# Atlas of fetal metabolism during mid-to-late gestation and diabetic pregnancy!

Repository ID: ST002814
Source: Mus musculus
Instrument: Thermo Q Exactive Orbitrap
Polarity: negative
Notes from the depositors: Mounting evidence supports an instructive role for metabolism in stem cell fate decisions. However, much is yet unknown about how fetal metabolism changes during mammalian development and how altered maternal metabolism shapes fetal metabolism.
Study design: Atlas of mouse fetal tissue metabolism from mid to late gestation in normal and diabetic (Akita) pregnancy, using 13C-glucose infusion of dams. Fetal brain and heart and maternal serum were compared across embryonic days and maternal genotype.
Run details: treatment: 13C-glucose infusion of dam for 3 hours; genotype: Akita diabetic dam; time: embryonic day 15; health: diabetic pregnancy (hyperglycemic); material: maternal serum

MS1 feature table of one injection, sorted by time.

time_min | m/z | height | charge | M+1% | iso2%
11.27 | 627.1352 | 1.3e5 | 1 | 26 | -
11.27 | 329.0379 | 1.2e5 | 1 | 11 | -
11.27 | 182.9541 | 9.3e4 | - | - | -
11.27 | 351.0199 | 5.3e4 | - | - | -
11.27 | 725.1105 | 4.8e4 | - | - | -
11.27 | 338.9867 | 3.2e4 | - | - | -
11.27 | 649.1168 | 3.1e4 | - | - | -
11.27 | 643.1078 | 2.6e4 | - | - | -
11.27 | 349.0871 | 2.3e4 | - | - | -
11.27 | 475.0206 | 2.1e4 | - | - | -
11.27 | 391.0070 | 1.9e4 | - | - | -
11.27 | 129.9987 | 1.9e4 | - | - | -
11.27 | 184.9254 | 1.3e4 | - | - | -
11.27 | 96.9788 | 1.3e4 | - | - | -
11.27 | 742.0344 | 1.2e4 | - | - | -
11.32 | 335.0458 | 2.8e5 | 1 | 12 | -
11.32 | 184.9512 | 3.3e4 | - | - | -
11.32 | 234.8708 | 2.8e4 | - | - | -
11.32 | 495.0140 | 2.6e4 | - | - | -
11.32 | 509.0178 | 2.5e4 | - | - | -
11.32 | 199.1048 | 2.4e4 | - | - | -
11.32 | 160.8909 | 2.3e4 | - | - | -
11.32 | 399.0218 | 1.8e4 | - | - | -
11.32 | 747.0932 | 1.7e4 | - | - | -
11.32 | 164.8939 | 1.5e4 | - | - | -
11.32 | 161.8925 | 1.5e4 | - | - | -
11.38 | 357.0276 | 7.5e4 | - | - | -
11.38 | 433.0224 | 7.0e4 | - | - | -
11.38 | 240.8695 | 4.9e4 | - | - | -
11.38 | 94.9914 | 4.8e4 | - | - | -
11.38 | 524.1504 | 4.5e4 | - | - | -
11.38 | 162.8917 | 3.5e4 | - | - | -
11.38 | 237.8699 | 3.3e4 | - | - | -
11.38 | 238.8689 | 3.1e4 | - | - | -
11.38 | 279.0718 | 2.5e4 | - | - | -
11.38 | 242.8716 | 2.2e4 | - | - | -
11.38 | 236.8690 | 2.1e4 | - | - | -
11.38 | 159.8924 | 2.0e4 | - | - | -
11.38 | 239.8702 | 2.0e4 | - | - | -
11.38 | 204.0318 | 2.0e4 | - | - | -
11.38 | 156.8933 | 2.0e4 | - | - | -
11.38 | 448.9968 | 1.8e4 | - | - | -
11.38 | 471.0068 | 1.7e4 | - | - | -
11.38 | 434.9987 | 1.3e4 | - | - | -
11.43 | 248.0223 | 5.7e4 | - | - | -
11.43 | 291.1407 | 3.1e4 | - | - | -
11.43 | 455.0048 | 2.6e4 | - | - | -
11.43 | 373.0012 | 2.0e4 | - | - | -
11.43 | 467.9555 | 1.7e4 | - | - | -
11.43 | 546.1326 | 1.6e4 | - | - | -
11.43 | 530.9986 | 1.4e4 | - | - | -
11.43 | 397.0196 | 1.4e4 | - | - | -
11.49 | 310.9772 | 5.3e4 | 1 | 29 | -
11.49 | 332.9588 | 3.1e4 | - | - | -
11.49 | 134.9714 | 2.1e4 | - | - | -
11.49 | 220.8984 | 1.3e4 | - | - | -
11.55 | 182.9364 | 1.4e5 | - | - | -
11.55 | 182.9872 | 1.1e5 | - | - | -
11.55 | 118.9499 | 9.9e4 | - | - | -
11.55 | 234.9823 | 7.3e4 | 1 | 25 | -
11.55 | 260.8911 | 1.8e4 | - | - | -
11.55 | 250.9563 | 1.7e4 | - | - | -
11.55 | 424.0878 | 1.2e4 | - | - | -
11.61 | 158.9424 | 1.0e5 | - | - | -
11.61 | 182.9559 | 8.9e4 | - | - | -
11.61 | 231.9908 | 8.9e4 | - | - | -
11.61 | 140.9765 | 7.7e4 | - | - | -
11.61 | 224.9144 | 6.4e4 | - | - | -
11.61 | 136.9605 | 6.1e4 | - | - | -
11.61 | 204.9117 | 6.0e4 | - | - | -
11.61 | 206.9485 | 5.0e4 | - | - | -
11.61 | 184.9338 | 3.7e4 | - | - | -
11.61 | 394.0761 | 3.2e4 | - | - | -
11.61 | 286.0120 | 3.1e4 | - | - | -
11.61 | 184.8946 | 3.1e4 | - | - | -
11.61 | 274.9752 | 2.4e4 | - | - | -
11.61 | 244.9045 | 2.3e4 | - | - | -
11.61 | 174.9162 | 2.2e4 | - | - | -
11.61 | 240.8886 | 2.2e4 | - | - | -
11.61 | 158.9328 | 2.2e4 | - | - | -
11.61 | 290.0282 | 2.1e4 | - | - | -
11.61 | 264.9073 | 1.9e4 | - | - | -
11.61 | 300.9014 | 1.8e4 | - | - | -
11.61 | 236.9202 | 1.8e4 | - | - | -
11.61 | 238.9091 | 1.8e4 | - | - | -
11.61 | 312.0096 | 1.7e4 | - | - | -
11.61 | 360.8675 | 1.7e4 | - | - | -
11.61 | 294.9030 | 1.5e4 | - | - | -
11.61 | 134.9238 | 1.4e4 | - | - | -
11.61 | 202.0497 | 1.4e4 | - | - | -
11.61 | 171.9587 | 1.4e4 | - | - | -
11.61 | 214.9385 | 1.4e4 | - | - | -
11.61 | 360.8863 | 1.2e4 | - | - | -
11.67 | 122.9659 | 2.2e5 | - | - | -
11.67 | 188.9378 | 1.2e5 | - | - | -
11.67 | 184.9662 | 9.6e4 | - | - | -
11.67 | 118.9404 | 5.5e4 | - | - | -
11.67 | 228.9306 | 5.5e4 | - | - | -
11.67 | 138.9399 | 4.7e4 | - | - | -
11.67 | 196.9274 | 3.9e4 | - | - | -
11.67 | 320.8939 | 3.8e4 | - | - | -
11.67 | 250.9465 | 3.3e4 | - | - | -
11.67 | 180.9507 | 2.7e4 | - | - | -
11.67 | 272.0177 | 2.0e4 | - | - | -
11.67 | 314.8856 | 1.9e4 | - | - | -
11.67 | 194.9387 | 1.8e4 | - | - | -
11.67 | 260.9277 | 1.8e4 | - | - | -
11.67 | 297.9158 | 1.7e4 | - | - | -
11.67 | 299.9121 | 1.7e4 | - | - | -
11.67 | 254.9178 | 1.6e4 | - | - | -
11.67 | 358.8774 | 1.5e4 | - | - | -
11.67 | 178.9019 | 1.3e4 | - | - | -
11.72 | 153.0653 | 6.9e4 | - | - | -
11.72 | 323.1445 | 3.4e4 | - | - | -
11.72 | 350.0864 | 1.2e4 | - | - | -
11.78 | 94.9914 | 6.5e4 | - | - | -
11.78 | 182.9973 | 3.9e4 | - | - | -
11.78 | 327.0301 | 2.1e4 | - | - | -
11.78 | 135.0547 | 1.7e4 | - | - | -
11.78 | 303.0118 | 1.7e4 | - | - | -
11.84 | 183.0294 | 1.3e5 | - | - | -
11.84 | 182.8951 | 8.7e4 | - | - | -
11.84 | 287.0378 | 6.8e4 | - | - | -
11.84 | 246.9906 | 5.7e4 | - | - | -
11.84 | 307.0277 | 2.0e4 | - | - | -
11.84 | 198.9161 | 1.4e4 | - | - | -
11.84 | 314.9039 | 1.4e4 | - | - | -
11.84 | 184.9426 | 1.2e4 | - | - | -
11.84 | 276.8940 | 1.2e4 | - | - | -
11.90 | 145.0771 | 1.8e5 | - | - | -
11.90 | 182.8975 | 1.2e5 | - | - | -
11.90 | 145.1440 | 1.1e5 | - | - | -
11.90 | 174.9454 | 1.0e5 | - | - | -
11.90 | 308.0561 | 7.7e4 | - | - | -
11.90 | 216.9269 | 7.0e4 | - | - | -
11.90 | 194.9448 | 5.4e4 | - | - | -
11.90 | 216.9174 | 5.2e4 | - | - | -
11.90 | 601.2299 | 3.6e4 | - | - | -
11.90 | 574.0679 | 2.3e4 | - | - | -
11.90 | 596.0504 | 2.1e4 | - | - | -
11.90 | 194.9354 | 1.7e4 | - | - | -
11.90 | 475.1333 | 1.6e4 | - | - | -
11.90 | 254.9120 | 1.6e4 | - | - | -
11.90 | 218.9430 | 1.2e4 | - | - | -
11.95 | 319.0620 | 4.5e5 | - | - | -
11.95 | 229.0792 | 3.2e5 | 1 | 7 | -
11.95 | 169.0967 | 2.8e5 | 1 | 9 | -
11.95 | 291.2026 | 2.2e5 | 1 | 13 | -
11.95 | 353.1767 | 2.1e5 | 1 | 13 | -
11.95 | 243.0739 | 1.6e5 | - | - | -
11.95 | 265.0466 | 1.6e5 | - | - | -
11.95 | 433.1437 | 1.5e5 | 1 | 16 | -
11.95 | 251.0613 | 1.5e5 | 1 | 9 | -
11.95 | 481.2709 | 1.1e5 | 1 | 20 | -
11.95 | 269.0721 | 9.3e4 | - | - | -
11.95 | 419.1482 | 9.2e4 | - | - | -
11.95 | 397.1663 | 8.3e4 | - | - | -
11.95 | 329.1581 | 8.0e4 | - | - | -
11.95 | 334.1404 | 6.9e4 | - | - | -
11.95 | 191.0448 | 6.8e4 | - | - | -
11.95 | 190.9477 | 6.6e4 | - | - | -
11.95 | 281.0298 | 6.2e4 | - | - | -
11.95 | 245.0533 | 6.0e4 | - | - | -
11.95 | 167.0561 | 5.8e4 | - | - | -
11.95 | 385.0145 | 5.0e4 | - | - | -
11.95 | 199.0683 | 4.5e4 | - | - | -
11.95 | 343.0328 | 4.1e4 | - | - | -
11.95 | 359.1056 | 3.8e4 | - | - | -
11.95 | 165.0627 | 3.8e4 | - | - | -
11.95 | 320.0613 | 3.7e4 | - | - | -
11.95 | 293.1748 | 3.7e4 | - | - | -
11.95 | 356.8965 | 3.6e4 | - | - | -
11.95 | 449.1177 | 3.6e4 | - | - | -
11.95 | 521.2630 | 3.5e4 | - | - | -
11.95 | 591.1219 | 3.4e4 | - | - | -
11.95 | 115.9190 | 3.4e4 | - | - | -
11.95 | 497.2447 | 3.0e4 | - | - | -
11.95 | 369.1507 | 3.0e4 | - | - | -
11.95 | 176.9344 | 2.9e4 | - | - | -
11.95 | 166.0500 | 2.8e4 | - | - | -
11.95 | 181.0575 | 2.6e4 | - | - | -
11.95 | 251.9616 | 2.6e4 | - | - | -
11.95 | 325.1605 | 2.6e4 | - | - | -
11.95 | 425.0238 | 2.6e4 | - | - | -
11.95 | 270.0067 | 2.5e4 | - | - | -
11.95 | 381.2014 | 2.4e4 | - | - | -
11.95 | 385.0039 | 2.4e4 | - | - | -
11.95 | 285.0918 | 2.3e4 | - | - | -
11.95 | 615.0930 | 2.0e4 | - | - | -
11.95 | 428.9946 | 1.9e4 | - | - | -
11.95 | 230.0747 | 1.9e4 | - | - | -
11.95 | 203.0557 | 1.9e4 | - | - | -
11.95 | 216.9080 | 1.7e4 | - | - | -
11.95 | 377.1604 | 1.6e4 | - | - | -
11.95 | 553.1006 | 1.6e4 | - | - | -
11.95 | 587.2347 | 1.6e4 | - | - | -
11.95 | 195.0497 | 1.5e4 | - | - | -
11.95 | 192.0301 | 1.4e4 | - | - | -
11.95 | 173.0915 | 1.4e4 | - | - | -
11.95 | 285.0148 | 1.2e4 | - | - | -
